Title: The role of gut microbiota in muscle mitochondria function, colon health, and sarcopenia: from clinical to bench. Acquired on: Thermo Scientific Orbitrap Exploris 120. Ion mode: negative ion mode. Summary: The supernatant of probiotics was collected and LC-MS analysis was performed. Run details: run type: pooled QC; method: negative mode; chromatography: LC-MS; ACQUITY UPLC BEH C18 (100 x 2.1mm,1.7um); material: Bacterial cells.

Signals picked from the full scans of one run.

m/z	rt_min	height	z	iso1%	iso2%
431.2	2.81	5.6e5	-	-	-
167.1	2.81	4.2e5	-	-	-
857.4	2.81	3.1e5	-	-	-
72.2	2.81	3.0e5	-	-	-
744.4	2.81	2.6e5	-	-	-
262.1	2.81	2.0e5	-	-	-
623.3	2.83	5.8e5	-	-	-
418.1	2.83	2.4e5	-	-	-
488.2	2.83	1.1e5	-	-	-
241.1	2.84	1.4e6	-	-	-
72.3	2.84	1.2e6	-	-	-
387.2	2.84	5.4e5	-	-	-
475.2	2.84	4.8e5	-	-	-
442.2	2.84	4.4e5	-	-	-
72.4	2.84	3.5e5	-	-	-
587.3	2.84	2.7e5	-	-	-
665.4	2.84	2.2e5	-	-	-
758.5	2.84	1.5e5	-	-	-
251.1	2.85	2.1e6	1	14	-
634.2	2.85	1.9e6	-	-	-
391.1	2.85	1.2e6	1	36	-
647.3	2.85	1.1e6	-	-	-
264.1	2.85	1.1e6	-	-	-
564.2	2.85	9.4e5	1	35	-
364.1	2.85	9.2e5	-	-	-
560.3	2.85	7.7e5	-	-	-
473.2	2.85	6.3e5	-	-	-
956.4	2.85	4.6e5	-	-	-
606.3	2.85	3.6e5	1	42	16
515.3	2.85	3.2e5	-	-	-
661.3	2.85	3.2e5	-	-	-
536.2	2.85	3.1e5	-	-	-
91.0	2.85	2.9e5	-	-	-
692.3	2.85	2.8e5	-	-	-
570.2	2.85	2.4e5	-	-	-
522.2	2.85	2.3e5	-	-	-
198.2	2.85	1.6e5	-	-	-
671.3	2.85	1.4e5	-	-	-
297.2	2.85	1.3e5	-	-	-
263.1	2.85	1.1e5	-	-	-
237.1	2.86	2.5e6	-	-	-
803.4	2.86	2.4e6	1	57	17
207.1	2.86	1.9e6	-	-	-
150.0	2.86	1.8e6	-	-	-
613.3	2.86	1.7e6	1	28	17
455.3	2.86	1.3e6	-	-	-
590.2	2.86	8.4e5	-	-	-
111.0	2.86	8.4e5	-	-	-
100.0	2.86	7.3e5	-	-	-
472.2	2.86	5.8e5	-	-	-
320.1	2.86	5.0e5	-	-	-
624.2	2.86	4.1e5	-	-	-
524.3	2.86	3.9e5	-	-	-
603.3	2.86	3.4e5	-	-	-
485.2	2.86	3.2e5	-	-	-
362.1	2.86	3.0e5	-	-	-
209.1	2.86	2.6e5	-	-	-
611.1	2.86	2.4e5	-	-	-
257.1	2.86	2.0e5	-	-	-
358.2	2.86	1.6e5	-	-	-
562.3	2.86	1.6e5	-	-	-
489.2	2.86	1.4e5	-	-	-
102.0	2.87	2.0e6	-	-	-
142.1	2.87	1.4e6	-	-	-
516.3	2.87	1.3e6	-	-	-
74.0	2.87	9.0e5	-	-	-
182.0	2.87	3.6e5	-	-	-
600.3	2.87	1.6e5	-	-	-
134.0	2.87	1.3e5	-	-	-
141.0	2.88	8.0e5	-	-	-
270.1	2.88	7.3e5	-	-	-
323.1	2.88	6.4e5	-	-	-
429.0	2.88	5.5e5	1	15	-
602.3	2.88	4.1e5	-	-	-
433.2	2.88	1.5e5	-	-	-
556.3	2.89	8.0e5	-	-	-
526.3	2.89	4.8e5	-	-	-
313.2	2.89	3.4e5	-	-	-
601.3	2.89	2.5e5	-	-	-
106.0	2.89	2.3e5	-	-	-
287.1	2.89	2.2e5	-	-	-
172.1	2.90	7.2e5	-	-	-
191.0	2.90	3.9e5	-	-	-
577.3	2.90	2.5e5	-	-	-
380.1	2.90	1.7e5	-	-	-
1098.6	2.91	2.4e6	1	64	24
391.1	2.91	1.5e6	-	-	-
527.2	2.91	1.3e6	-	-	-
132.0	2.91	4.8e5	-	-	-
423.2	2.91	3.6e5	-	-	-
533.3	2.91	2.4e5	-	-	-
461.2	2.91	1.8e5	-	-	-
448.2	2.92	2.6e6	1	16	-
302.1	2.92	2.5e6	-	-	-
359.2	2.92	2.4e6	1	17	-
253.1	2.92	2.4e6	1	14	-
447.2	2.92	2.3e6	-	-	-
478.2	2.92	2.2e6	1	19	-
407.2	2.92	2.2e6	-	-	-
409.2	2.92	2.0e6	1	24	-
403.2	2.92	1.9e6	-	-	-
413.2	2.92	1.9e6	1	26	-
574.3	2.92	1.8e6	1	36	-
585.3	2.92	1.7e6	1	22	-
547.2	2.92	1.7e6	1	22	14
218.1	2.92	1.7e6	-	-	-
652.4	2.92	1.6e6	1	49	-
338.1	2.92	1.6e6	-	-	-
349.2	2.92	1.3e6	-	-	-
645.3	2.92	1.2e6	-	-	-
293.2	2.92	1.2e6	-	-	-
388.2	2.92	1.1e6	-	-	-
163.1	2.92	1.1e6	-	-	-
341.1	2.92	1.0e6	-	-	-
512.3	2.92	1.0e6	-	-	-
466.2	2.92	1.0e6	-	-	-
316.1	2.92	9.6e5	-	-	-
454.2	2.92	9.4e5	-	-	-
229.1	2.92	9.3e5	-	-	-
241.1	2.92	9.0e5	-	-	-
301.1	2.92	9.0e5	-	-	-
286.1	2.92	8.3e5	-	-	-
230.1	2.92	8.0e5	-	-	-
480.2	2.92	7.6e5	-	-	-
281.1	2.92	7.5e5	-	-	-
428.3	2.92	7.0e5	-	-	-
464.2	2.92	6.7e5	-	-	-
220.0	2.92	6.5e5	-	-	-
501.3	2.92	6.4e5	1	35	-
541.3	2.92	6.3e5	-	-	-
272.1	2.92	5.5e5	-	-	-
243.1	2.92	5.5e5	-	-	-
350.1	2.92	5.3e5	-	-	-
242.1	2.92	5.3e5	-	-	-
598.2	2.92	5.1e5	-	-	-
197.1	2.92	4.8e5	-	-	-
324.1	2.92	4.8e5	-	-	-
335.1	2.92	4.8e5	-	-	-
712.4	2.92	4.7e5	-	-	-
498.2	2.92	4.6e5	-	-	-
565.3	2.92	3.9e5	-	-	-
195.0	2.92	3.6e5	-	-	-
463.2	2.92	3.5e5	-	-	-
559.3	2.92	3.4e5	-	-	-
192.0	2.92	3.2e5	-	-	-
547.3	2.92	3.0e5	-	-	-
325.1	2.92	2.9e5	-	-	-
505.3	2.92	2.8e5	-	-	-
496.2	2.92	2.7e5	-	-	-
333.1	2.92	2.6e5	-	-	-
491.2	2.92	2.5e5	-	-	-
531.2	2.92	2.3e5	-	-	-
390.2	2.94	2.4e6	-	-	-
210.1	2.94	2.1e6	-	-	-
373.2	2.94	1.6e6	-	-	-
322.1	2.94	1.3e6	-	-	-
278.1	2.94	1.2e6	-	-	-
298.1	2.94	1.2e6	-	-	-
647.3	2.94	1.0e6	-	-	-
240.1	2.94	9.6e5	-	-	-
471.2	2.94	7.9e5	-	-	-
337.1	2.94	7.7e5	-	-	-
321.1	2.94	6.2e5	-	-	-
344.1	2.94	6.2e5	-	-	-
566.3	2.94	6.2e5	-	-	-
129.1	2.94	6.1e5	-	-	-
185.1	2.94	5.4e5	-	-	-
256.1	2.94	4.9e5	-	-	-
196.1	2.94	3.8e5	-	-	-
387.1	2.94	3.8e5	-	-	-
581.3	2.94	3.2e5	-	-	-
473.2	2.94	2.4e5	-	-	-
194.0	2.94	2.0e5	-	-	-
239.1	2.95	2.4e6	-	-	-
85.0	2.95	1.9e6	-	-	-
222.1	2.95	1.6e6	-	-	-
308.1	2.95	1.1e6	-	-	-
95.0	2.95	1.0e6	-	-	-
492.3	2.95	8.9e5	-	-	-
517.3	2.95	7.3e5	-	-	-
617.3	2.95	4.5e5	-	-	-
477.2	2.95	4.0e5	-	-	-
459.2	2.95	3.1e5	-	-	-
462.2	2.95	3.1e5	-	-	-
424.2	2.96	2.3e6	-	-	-
433.2	2.96	1.9e6	1	42	-
375.2	2.96	1.5e6	-	-	-
326.0	2.96	1.2e6	-	-	-
348.1	2.96	1.1e6	-	-	-
118.1	2.96	1.0e6	-	-	-
83.0	2.96	7.5e5	-	-	-
340.1	2.96	6.9e5	-	-	-
330.2	2.96	6.5e5	-	-	-
761.4	2.96	5.1e5	-	-	-
503.3	2.96	3.7e5	-	-	-
537.2	2.96	3.5e5	-	-	-
573.3	2.96	2.5e5	-	-	-
460.2	2.96	1.8e5	-	-	-
470.2	2.97	7.9e5	-	-	-
352.2	2.97	7.4e5	-	-	-
